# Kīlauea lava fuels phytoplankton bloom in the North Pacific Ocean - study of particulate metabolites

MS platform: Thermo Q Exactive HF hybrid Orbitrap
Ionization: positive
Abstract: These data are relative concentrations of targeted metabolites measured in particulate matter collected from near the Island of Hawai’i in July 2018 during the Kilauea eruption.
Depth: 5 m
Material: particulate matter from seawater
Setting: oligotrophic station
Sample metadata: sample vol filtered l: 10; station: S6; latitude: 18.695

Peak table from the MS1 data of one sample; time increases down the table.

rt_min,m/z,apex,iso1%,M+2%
1.18,200.164,1.4e5,-,-
1.18,187.094,1.1e5,-,-
1.18,123.117,4.8e4,-,-
1.19,183.988,4.9e4,-,-
1.19,313.176,3.7e4,-,-
1.19,252.046,4.8e4,-,-
1.19,163.019,3.4e4,-,-
1.19,167.549,3.3e4,-,-
1.20,233.150,1.3e5,-,-
1.20,119.061,8.8e4,-,-
1.20,170.994,4.8e4,-,-
1.20,151.937,8.4e4,-,-
1.20,204.049,6.9e4,-,-
1.20,181.059,5.5e4,-,-
1.20,203.076,5.1e4,-,-
1.20,107.951,4.3e4,-,-
1.20,153.055,3.5e4,-,-
1.21,180.052,2.3e5,-,-
1.21,198.062,1.6e5,-,-
1.21,180.159,1.2e5,-,-
1.21,166.943,7.7e4,-,-
1.21,146.154,7.5e4,-,-
1.21,99.014,7.0e4,-,-
1.21,97.029,4.9e4,-,-
1.21,176.952,4.0e4,-,-
1.21,117.091,1.1e5,-,-
1.21,110.522,9.4e4,-,-
1.21,311.208,9.2e4,-,-
1.21,294.145,4.9e4,-,-
1.21,156.102,4.7e4,-,-
1.21,200.991,4.7e4,-,-
1.21,126.005,4.4e4,-,-
1.21,159.560,4.3e4,-,-
1.21,176.927,3.9e4,-,-
1.21,232.120,3.5e4,-,-
1.22,159.969,3.9e5,-,-
1.22,149.940,2.6e5,-,-
1.22,322.187,1.1e5,-,-
1.22,275.075,6.3e4,-,-
1.22,194.123,5.1e4,-,-
1.22,269.113,5.0e4,-,-
1.22,101.071,3.9e4,-,-
1.22,193.924,3.7e4,-,-
1.22,308.763,3.4e4,-,-
1.23,137.046,5.4e5,-,-
1.23,213.969,5.5e4,-,-
1.23,118.968,3.6e4,-,-
1.23,100.033,3.4e4,-,-
1.23,297.192,1.5e5,-,-
1.23,90.948,9.1e4,-,-
1.23,125.961,5.7e4,-,-
1.23,222.630,5.2e4,-,-
1.23,163.075,4.5e4,-,-
1.23,135.945,4.1e4,-,-
1.23,97.008,4.1e4,-,-
1.23,151.075,4.0e4,-,-
1.23,155.975,3.9e4,-,-
1.23,171.084,3.6e4,-,-
1.23,160.929,3.5e4,-,-
1.23,148.112,3.3e4,-,-
1.24,114.972,2.4e5,-,-
1.24,171.063,7.6e4,-,-
1.24,144.004,4.1e4,-,-
1.24,155.107,7.6e4,-,-
1.24,99.014,7.5e4,-,-
1.24,239.103,6.1e4,-,-
1.24,201.112,4.4e4,-,-
1.25,141.959,3.9e5,-,-
1.25,94.546,2.5e5,-,-
1.25,131.930,1.4e5,-,-
1.25,195.959,1.2e5,-,-
1.25,110.522,1.0e5,-,-
1.25,244.947,3.7e4,-,-
1.25,208.859,3.5e4,-,-
1.25,128.055,5.3e4,-,-
1.25,135.965,4.4e4,-,-
1.26,313.223,2.3e5,-,-
1.26,122.569,1.4e5,-,-
1.26,119.049,9.0e4,-,-
1.26,203.076,7.0e4,-,-
1.26,149.045,5.7e4,-,-
1.26,185.066,4.7e4,-,-
1.26,229.938,3.9e4,-,-
1.26,183.063,3.9e4,-,-
1.26,157.028,3.4e4,-,-
1.26,139.073,2.3e5,-,-
1.26,99.081,1.8e5,-,-
1.26,111.061,1.2e5,-,-
1.26,130.557,6.4e4,-,-
1.26,135.044,6.1e4,-,-
1.26,226.092,5.9e4,-,-
1.26,242.070,4.3e4,-,-
1.26,125.964,3.8e4,-,-
1.27,296.606,2.4e5,23,-
1.27,156.966,1.1e5,-,-
1.27,199.169,5.7e4,-,-
1.27,283.126,5.2e4,-,-
1.27,201.044,4.5e4,-,-
1.27,186.028,3.8e4,-,-
1.27,297.933,3.6e4,-,-
